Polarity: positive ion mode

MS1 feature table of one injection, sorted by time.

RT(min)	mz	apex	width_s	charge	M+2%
15.64	535.504	3.3e1	10	-	-
15.64	633.619	2.8e1	7	-	-
15.64	631.600	1.9e1	5	-	-
15.64	136.025	1.7e1	6	-	-
15.64	100.959	1.6e1	8	-	-
15.64	671.608	1.3e1	3	-	-
15.65	554.557	5.6e1	5	-	-
15.65	574.533	4.8e1	12	-	-
15.65	600.540	4.5e1	3	-	-
15.65	186.982	3.9e1	15	-	-
15.65	577.553	3.4e1	3	-	-
15.65	666.676	2.5e1	5	-	-
15.65	102.093	1.8e1	9	-	-
15.65	441.332	1.2e1	4	-	-
15.66	609.611	3.7e1	3	-	-
15.66	142.991	3.6e1	10	-	-
15.66	101.011	2.8e1	6	-	-
15.66	453.785	2.7e1	4	-	-
15.66	597.619	2.3e1	7	-	-
15.66	504.454	2.2e1	7	-	-
15.66	712.674	1.3e1	4	-	-
15.67	622.630	5.0e1	5	-	-
15.67	638.650	4.2e1	3	-	-
15.67	581.580	3.7e1	24	-	-
15.67	508.492	2.8e1	3	-	-
15.67	615.564	2.1e1	3	-	-
15.67	497.489	2.0e1	4	-	-
15.67	587.534	1.9e1	6	-	-
15.67	492.453	1.9e1	8	-	-
15.67	691.679	1.8e1	4	-	-
15.68	554.567	5.2e1	5	-	-
15.68	621.628	3.6e1	5	-	-
15.68	498.517	2.7e1	5	-	-
15.68	494.480	2.2e1	5	-	-
15.68	533.483	1.9e1	4	-	-
15.68	643.604	1.7e1	5	-	-
15.68	499.493	1.5e1	4	-	-
15.69	525.530	3.7e1	6	-	-
15.69	628.576	3.5e1	4	-	-
15.69	658.623	3.4e1	7	1	-
15.69	584.498	1.6e1	5	-	-
15.69	519.470	1.6e1	3	-	-
15.69	470.462	1.5e1	8	-	-
15.69	724.675	1.0e1	3	-	-
15.69	182.962	5.7e1	6	-	-
15.69	429.407	2.8e1	4	-	-
15.69	542.574	2.7e1	6	-	-
15.69	631.591	2.3e1	6	-	-
15.70	596.616	4.7e1	7	-	-
15.70	534.505	4.4e1	5	-	-
15.70	674.651	3.4e1	8	-	-
15.70	589.553	3.1e1	5	-	-
15.70	603.562	2.8e1	7	-	-
15.70	647.634	2.7e1	3	-	-
15.70	586.534	2.7e1	4	-	-
15.70	617.582	2.6e1	5	-	-
15.70	429.326	1.2e1	4	-	-
15.70	618.448	1.1e1	4	-	-
15.71	512.514	4.1e1	14	-	-
15.71	539.534	3.5e1	5	-	-
15.71	146.982	2.8e1	7	-	-
15.71	670.629	2.6e1	9	-	-
15.71	702.695	2.2e1	6	-	-
15.71	493.453	1.8e1	10	-	-
15.71	443.336	1.6e1	5	-	-
15.71	102.089	1.2e1	3	-	-
15.71	655.616	1.1e1	3	-	-
15.72	141.960	3.4e1	4	-	-
15.72	514.540	1.7e1	6	-	-
15.72	357.254	1.5e1	4	-	-
15.73	575.534	2.7e1	11	-	-
15.73	601.545	2.4e1	7	-	-
15.73	675.659	2.4e1	11	-	-
15.73	507.473	1.8e1	5	-	-
15.73	519.492	1.6e1	5	-	-
15.74	588.552	5.1e1	7	-	-
15.74	621.617	3.9e1	4	-	-
15.74	664.671	3.6e1	12	-	-
15.74	453.789	2.5e1	6	-	-
15.74	645.619	2.4e1	3	-	-
15.74	663.460	1.7e1	5	-	-
15.74	927.217	1.6e1	4	-	-
15.74	699.651	1.3e1	3	-	-
15.74	105.958	1.2e1	6	-	-
15.75	145.959	3.7e1	7	-	-
15.75	138.982	2.1e1	7	-	-
15.75	634.629	5.7e1	9	-	-
15.75	636.638	5.5e1	12	-	-
15.75	661.643	2.7e1	7	-	-
15.75	558.505	2.5e1	7	-	-
15.75	700.669	2.0e1	5	-	-
15.75	480.460	1.8e1	5	-	-
15.76	605.587	4.3e1	4	-	-
15.76	101.012	2.6e1	2	-	-
15.76	598.515	2.3e1	4	-	-
15.76	509.503	1.7e1	4	-	-
15.77	522.501	4.5e1	3	-	-
15.77	678.685	3.7e1	12	-	-
15.77	470.472	1.9e1	5	-	-
15.78	560.511	4.4e1	7	-	-
